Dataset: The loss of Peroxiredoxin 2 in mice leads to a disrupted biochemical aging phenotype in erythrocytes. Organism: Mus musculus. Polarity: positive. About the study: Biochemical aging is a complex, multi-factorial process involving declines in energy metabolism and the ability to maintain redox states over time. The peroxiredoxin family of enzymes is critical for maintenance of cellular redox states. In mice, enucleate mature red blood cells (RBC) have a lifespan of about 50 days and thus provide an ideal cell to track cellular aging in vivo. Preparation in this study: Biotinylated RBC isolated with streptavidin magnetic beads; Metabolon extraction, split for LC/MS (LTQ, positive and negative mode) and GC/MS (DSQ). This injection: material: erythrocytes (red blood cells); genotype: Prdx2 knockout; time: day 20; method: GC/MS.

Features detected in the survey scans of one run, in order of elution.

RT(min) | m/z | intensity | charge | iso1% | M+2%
6.51 | 206.8 | 2.0e5 | - | - | -
6.52 | 206.2 | 9.7e4 | - | - | -
6.53 | 193.2 | 7.2e4 | - | - | -
6.53 | 124.5 | 1.4e5 | - | - | -
6.53 | 177.2 | 1.3e5 | 1 | 19 | -
6.53 | 192.2 | 8.7e4 | - | - | -
6.53 | 71.2 | 6.4e4 | - | - | -
6.53 | 212.1 | 6.4e4 | - | - | -
6.54 | 140.1 | 2.1e5 | - | - | -
6.54 | 68.2 | 1.9e5 | - | - | -
6.54 | 98.2 | 1.7e5 | - | - | -
6.54 | 96.1 | 1.5e5 | - | - | -
6.54 | 70.1 | 1.5e5 | - | - | -
6.54 | 82.0 | 1.4e5 | - | - | -
6.54 | 198.2 | 1.3e5 | - | - | -
6.54 | 111.1 | 1.2e5 | - | - | -
6.54 | 124.2 | 1.2e5 | - | - | -
6.54 | 169.3 | 8.9e4 | - | - | -
6.54 | 58.1 | 8.7e4 | - | - | -
6.54 | 104.1 | 8.6e4 | - | - | -
6.54 | 253.2 | 8.1e4 | - | - | -
6.54 | 120.1 | 8.1e4 | - | - | -
6.54 | 170.1 | 8.0e4 | - | - | -
6.54 | 57.1 | 7.8e4 | - | - | -
6.54 | 78.1 | 7.7e4 | - | - | -
6.54 | 81.1 | 7.7e4 | - | - | -
6.54 | 59.1 | 7.7e4 | - | - | -
6.54 | 145.4 | 7.6e4 | - | - | -
6.54 | 66.2 | 7.5e4 | - | - | -
6.54 | 95.1 | 7.0e4 | - | - | -
6.54 | 85.1 | 6.7e4 | - | - | -
6.54 | 188.4 | 6.3e4 | - | - | -
6.54 | 209.1 | 1.1e5 | - | - | -
6.54 | 280.8 | 1.0e5 | - | - | -
6.54 | 55.2 | 8.3e4 | - | - | -
6.55 | 149.1 | 6.4e4 | - | - | -
6.56 | 299.1 | 1.3e5 | 1 | 28 | 20
6.56 | 133.0 | 7.2e4 | - | - | -
6.58 | 260.2 | 8.4e4 | - | - | -
6.59 | 148.9 | 7.9e4 | - | - | -
6.59 | 282.1 | 8.0e4 | - | - | -
6.61 | 191.8 | 7.1e4 | - | - | -
6.61 | 146.6 | 1.7e5 | - | - | -
6.63 | 191.0 | 9.4e4 | - | - | -
6.64 | 148.5 | 7.7e4 | - | - | -
6.64 | 96.0 | 7.6e4 | - | - | -
6.64 | 466.1 | 1.4e5 | 1 | 44 | 22
6.64 | 193.2 | 7.2e4 | - | - | -
6.65 | 282.2 | 8.2e4 | - | - | -
6.65 | 281.1 | 1.8e5 | - | - | -
6.65 | 149.2 | 6.5e4 | - | - | -
6.66 | 98.1 | 6.9e4 | - | - | -
6.66 | 74.2 | 1.2e5 | - | - | -
6.66 | 189.2 | 7.8e4 | - | - | -
6.66 | 133.2 | 7.7e4 | - | - | -
6.67 | 120.1 | 6.4e4 | - | - | -
6.68 | 149.0 | 6.8e4 | - | - | -
6.70 | 146.6 | 1.3e5 | - | - | -
6.73 | 193.2 | 7.6e4 | - | - | -
6.73 | 85.8 | 6.7e4 | - | - | -
6.73 | 68.8 | 1.1e5 | - | - | -
6.75 | 116.2 | 7.2e4 | - | - | -
6.75 | 206.2 | 2.9e5 | - | - | -
6.75 | 168.1 | 2.3e5 | 1 | 18 | -
6.75 | 225.0 | 2.1e5 | 1 | 22 | 29
6.75 | 282.1 | 1.9e5 | - | - | -
6.75 | 211.2 | 1.6e5 | - | - | -
6.75 | 229.0 | 1.5e5 | - | - | -
6.75 | 411.2 | 1.4e5 | - | - | -
6.75 | 298.8 | 1.3e5 | - | - | -
6.75 | 283.1 | 1.3e5 | 1 | 19 | -
6.75 | 193.2 | 1.3e5 | 1 | 19 | 26
6.75 | 298.0 | 8.3e4 | - | - | -
6.75 | 71.2 | 6.8e4 | - | - | -
6.75 | 306.3 | 6.6e4 | - | - | -
6.75 | 294.6 | 6.5e4 | - | - | -
6.75 | 117.0 | 6.4e4 | - | - | -
6.75 | 410.1 | 2.0e5 | - | - | -
6.75 | 205.2 | 1.7e5 | - | - | -
6.75 | 410.7 | 1.6e5 | - | - | -
6.75 | 229.2 | 1.6e5 | - | - | -
6.75 | 151.1 | 1.6e5 | 1 | 16 | -
6.75 | 148.1 | 1.5e5 | - | - | -
6.75 | 70.1 | 1.3e5 | - | - | -
6.75 | 192.2 | 1.2e5 | - | - | -
6.75 | 186.3 | 1.2e5 | - | - | -
6.75 | 322.3 | 1.2e5 | - | - | -
6.75 | 131.1 | 9.2e4 | - | - | -
6.75 | 232.1 | 8.8e4 | - | - | -
6.75 | 265.0 | 8.2e4 | - | - | -
6.75 | 250.3 | 7.8e4 | - | - | -
6.75 | 190.4 | 7.7e4 | - | - | -
6.75 | 133.1 | 7.7e4 | - | - | -
6.75 | 202.9 | 6.5e4 | - | - | -
6.76 | 233.9 | 6.3e4 | - | - | -
6.76 | 149.1 | 9.3e4 | - | - | -
6.76 | 341.2 | 7.5e4 | - | - | -
6.76 | 234.2 | 6.8e4 | - | - | -
6.77 | 204.1 | 1.1e5 | - | - | -
6.77 | 76.0 | 8.6e4 | - | - | -
6.77 | 267.1 | 7.4e4 | - | - | -
6.77 | 224.7 | 7.3e4 | - | - | -
6.77 | 279.1 | 2.8e5 | - | - | -
6.77 | 205.8 | 1.8e5 | - | - | -
6.77 | 280.2 | 1.3e5 | - | - | -
6.77 | 297.2 | 1.1e5 | - | - | -
6.78 | 77.1 | 2.9e5 | - | - | -
6.78 | 191.1 | 2.2e5 | - | - | -
6.78 | 100.1 | 1.3e5 | - | - | -
6.78 | 249.1 | 1.0e5 | - | - | -
6.78 | 59.1 | 9.2e4 | - | - | -
6.78 | 248.2 | 9.1e4 | - | - | -
6.78 | 283.3 | 9.0e4 | - | - | -
6.78 | 189.2 | 9.0e4 | - | - | -
6.78 | 177.1 | 8.1e4 | - | - | -
6.78 | 145.5 | 7.9e4 | - | - | -
6.78 | 265.3 | 7.3e4 | - | - | -
6.78 | 132.5 | 6.9e4 | - | - | -
6.78 | 70.3 | 7.5e4 | - | - | -
6.78 | 143.9 | 1.4e5 | - | - | -
6.78 | 70.0 | 8.6e4 | - | - | -
6.80 | 119.7 | 6.6e4 | - | - | -
6.81 | 156.3 | 1.2e5 | - | - | -
6.81 | 95.9 | 6.9e4 | - | - | -
6.82 | 86.1 | 2.3e5 | - | - | -
6.83 | 192.2 | 6.8e4 | - | - | -
6.84 | 76.3 | 7.0e4 | - | - | -
6.86 | 133.1 | 6.4e4 | - | - | -
6.86 | 205.2 | 8.2e4 | - | - | -
6.87 | 146.7 | 2.9e5 | - | - | -
6.87 | 221.3 | 1.1e5 | - | - | -
6.87 | 145.7 | 7.4e4 | - | - | -
6.87 | 282.2 | 7.1e4 | - | - | -
6.87 | 281.2 | 1.9e5 | - | - | -
6.87 | 267.1 | 8.7e4 | - | - | -
6.88 | 221.0 | 9.1e4 | - | - | -
6.89 | 96.2 | 7.2e4 | - | - | -
6.90 | 146.3 | 9.6e4 | - | - | -
6.90 | 217.4 | 9.5e4 | - | - | -
6.90 | 189.2 | 8.7e4 | - | - | -
6.91 | 72.2 | 2.2e5 | - | - | -
6.91 | 206.2 | 2.1e5 | - | - | -
6.91 | 100.1 | 1.9e5 | - | - | -
6.91 | 203.4 | 1.4e5 | - | - | -
6.91 | 148.2 | 1.4e5 | - | - | -
6.91 | 278.3 | 1.3e5 | - | - | -
6.91 | 281.2 | 1.3e5 | - | - | -
6.91 | 202.9 | 9.5e4 | - | - | -
6.91 | 114.3 | 8.2e4 | - | - | -
6.91 | 216.3 | 7.3e4 | - | - | -
6.91 | 133.2 | 7.1e4 | - | - | -
6.91 | 202.3 | 6.8e4 | - | - | -
6.91 | 188.3 | 2.1e5 | - | - | -
6.91 | 76.1 | 1.2e5 | - | - | -
6.91 | 114.0 | 1.1e5 | - | - | -
6.91 | 167.2 | 8.5e4 | - | - | -
6.91 | 149.2 | 7.0e4 | - | - | -
6.92 | 255.2 | 2.6e5 | - | - | -
6.92 | 113.1 | 1.5e5 | - | - | -
6.92 | 239.1 | 1.3e5 | - | - | -
6.92 | 257.3 | 1.2e5 | - | - | -
6.92 | 182.1 | 1.1e5 | - | - | -
6.92 | 71.0 | 8.2e4 | - | - | -
6.92 | 58.2 | 6.9e4 | - | - | -
6.92 | 183.1 | 6.4e4 | - | - | -
6.92 | 131.2 | 6.3e4 | - | - | -
6.92 | 59.1 | 1.6e5 | 1 | 9 | 22
6.92 | 86.1 | 8.7e4 | - | - | -
6.92 | 56.1 | 6.3e4 | - | - | -
6.93 | 206.7 | 1.7e5 | - | - | -
6.93 | 132.9 | 8.0e4 | - | - | -
6.94 | 117.0 | 8.5e4 | - | - | -
6.95 | 191.1 | 8.7e4 | - | - | -
6.96 | 221.1 | 1.6e5 | - | - | -
6.97 | 267.1 | 6.6e4 | - | - | -
6.97 | 71.2 | 6.6e4 | - | - | -
6.99 | 205.9 | 6.5e4 | - | - | -
6.99 | 149.1 | 9.5e4 | - | - | -
6.99 | 59.1 | 6.5e4 | - | - | -
7.00 | 209.2 | 8.5e4 | - | - | -
7.00 | 267.4 | 8.1e4 | - | - | -
7.00 | 84.1 | 7.3e4 | - | - | -
7.00 | 119.2 | 7.0e4 | - | - | -
7.00 | 68.0 | 6.3e4 | - | - | -
7.00 | 55.8 | 6.6e4 | - | - | -
7.01 | 299.0 | 7.5e4 | - | - | -
7.03 | 192.2 | 8.7e4 | - | - | -
7.04 | 172.1 | 2.0e5 | 1 | 17 | -
7.04 | 117.1 | 1.8e5 | - | - | -
7.04 | 115.1 | 1.5e5 | - | - | -
7.04 | 126.1 | 1.1e5 | - | - | -
7.04 | 58.2 | 1.1e5 | - | - | -
7.04 | 98.2 | 9.2e4 | - | - | -
7.04 | 130.1 | 6.6e4 | - | - | -
7.04 | 74.2 | 1.3e5 | - | - | -
7.04 | 59.2 | 1.1e5 | - | - | -
7.04 | 116.1 | 9.6e4 | - | - | -
7.04 | 86.2 | 7.3e4 | - | - | -
7.06 | 282.2 | 8.3e4 | - | - | -
7.07 | 206.7 | 1.8e5 | - | - | -
